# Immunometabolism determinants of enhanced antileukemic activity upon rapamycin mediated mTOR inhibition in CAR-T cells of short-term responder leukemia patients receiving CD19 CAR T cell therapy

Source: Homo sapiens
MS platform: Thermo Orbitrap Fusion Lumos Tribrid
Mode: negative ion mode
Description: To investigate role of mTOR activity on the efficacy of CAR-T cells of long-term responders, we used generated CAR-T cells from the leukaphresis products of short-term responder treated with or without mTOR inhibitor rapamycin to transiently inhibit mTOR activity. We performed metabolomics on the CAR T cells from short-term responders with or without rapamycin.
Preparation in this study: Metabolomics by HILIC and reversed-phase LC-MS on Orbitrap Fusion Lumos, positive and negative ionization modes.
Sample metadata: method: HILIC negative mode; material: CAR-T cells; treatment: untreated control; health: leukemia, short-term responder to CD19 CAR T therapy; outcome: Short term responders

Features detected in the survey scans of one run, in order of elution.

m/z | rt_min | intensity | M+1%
122.079 | 5.47 | 5.5e4 | -
123.975 | 5.48 | 1.2e5 | -
371.066 | 5.48 | 6.4e4 | -
351.065 | 5.51 | 9.2e4 | -
121.078 | 5.53 | 2.1e5 | -
287.970 | 5.53 | 6.2e4 | -
87.009 | 5.54 | 5.5e5 | -
122.978 | 5.55 | 1.5e5 | -
116.930 | 5.55 | 4.6e4 | -
290.037 | 5.57 | 2.3e5 | -
720.499 | 5.57 | 5.2e4 | -
124.980 | 5.60 | 1.3e5 | -
122.980 | 5.61 | 1.4e5 | -
122.089 | 5.61 | 7.2e4 | -
116.934 | 5.63 | 7.5e4 | -
313.128 | 5.63 | 4.7e4 | -
122.971 | 5.66 | 7.7e4 | -
121.030 | 5.67 | 3.8e5 | -
792.553 | 5.67 | 4.7e4 | -
217.034 | 5.69 | 5.1e4 | -
136.035 | 5.70 | 3.2e5 | -
776.582 | 5.70 | 6.9e4 | 46
115.040 | 5.71 | 4.0e5 | -
92.025 | 5.71 | 1.8e5 | -
136.028 | 5.72 | 8.3e4 | -
122.980 | 5.73 | 1.3e5 | -
726.545 | 5.75 | 1.1e5 | 44
129.056 | 5.76 | 4.3e5 | -
753.564 | 5.76 | 5.1e4 | -
112.990 | 5.77 | 1.0e5 | -
122.981 | 5.79 | 1.3e5 | -
123.020 | 5.79 | 4.6e4 | -
724.528 | 5.80 | 1.5e5 | 47
200.002 | 5.80 | 8.1e4 | -
728.561 | 5.81 | 1.1e5 | 46
788.526 | 5.81 | 6.2e4 | -
72.009 | 5.81 | 4.7e4 | -
287.970 | 5.83 | 6.7e4 | -
158.947 | 5.84 | 4.5e4 | -
341.966 | 5.85 | 1.3e5 | -
288.010 | 5.86 | 8.2e4 | -
778.597 | 5.87 | 8.7e4 | 43
288.030 | 5.87 | 4.6e4 | -
794.575 | 5.88 | 1.3e5 | -
122.972 | 5.88 | 6.5e4 | -
226.012 | 5.91 | 5.2e4 | -
767.544 | 5.92 | 4.5e5 | -
764.525 | 5.93 | 3.2e5 | 43
474.964 | 5.93 | 1.1e5 | -
96.977 | 5.93 | 5.3e4 | -
795.577 | 5.93 | 4.7e4 | -
792.576 | 5.94 | 5.2e5 | 44
790.561 | 5.94 | 3.4e5 | 43
278.987 | 5.94 | 4.9e4 | -
700.530 | 5.95 | 4.6e5 | 45
144.030 | 5.95 | 1.1e5 | -
288.010 | 5.96 | 7.5e4 | -
116.934 | 5.99 | 1.0e5 | -
245.845 | 5.99 | 4.2e4 | -
132.929 | 6.01 | 5.1e4 | -
762.510 | 6.02 | 8.9e4 | 58
698.514 | 6.02 | 6.4e4 | -
112.981 | 6.03 | 5.6e4 | -
298.047 | 6.05 | 4.5e4 | -
114.921 | 6.06 | 5.3e4 | -
187.134 | 6.06 | 4.3e4 | -
778.562 | 6.07 | 7.3e4 | 45
165.077 | 6.07 | 2.6e5 | -
122.981 | 6.07 | 1.0e5 | -
112.990 | 6.07 | 1.0e5 | -
112.990 | 6.09 | 1.1e5 | -
158.947 | 6.09 | 4.7e4 | -
246.984 | 6.09 | 4.3e4 | -
152.002 | 6.11 | 8.2e4 | -
750.567 | 6.12 | 6.8e4 | 54
179.997 | 6.14 | 2.7e5 | -
770.571 | 6.14 | 1.5e5 | 52
288.010 | 6.14 | 7.6e4 | -
672.499 | 6.14 | 7.5e4 | 50
161.936 | 6.14 | 4.3e4 | -
768.553 | 6.15 | 2.2e5 | 55
738.509 | 6.16 | 1.9e5 | 48
764.546 | 6.16 | 3.8e5 | 45
122.980 | 6.19 | 8.8e4 | -
122.971 | 6.24 | 6.0e4 | -
271.192 | 6.25 | 4.2e4 | -
205.029 | 6.27 | 7.8e4 | -
702.545 | 6.31 | 7.7e4 | -
113.036 | 6.31 | 4.4e4 | -
112.990 | 6.34 | 1.0e5 | -
288.024 | 6.37 | 5.0e4 | -
166.015 | 6.37 | 4.4e4 | -
173.046 | 6.38 | 6.3e4 | -
122.980 | 6.39 | 7.7e4 | -
247.843 | 6.39 | 5.1e4 | -
112.004 | 6.40 | 4.3e4 | -
245.845 | 6.41 | 4.2e4 | -
116.934 | 6.42 | 9.4e4 | -
288.009 | 6.43 | 8.6e4 | -
740.525 | 6.44 | 1.8e5 | 43
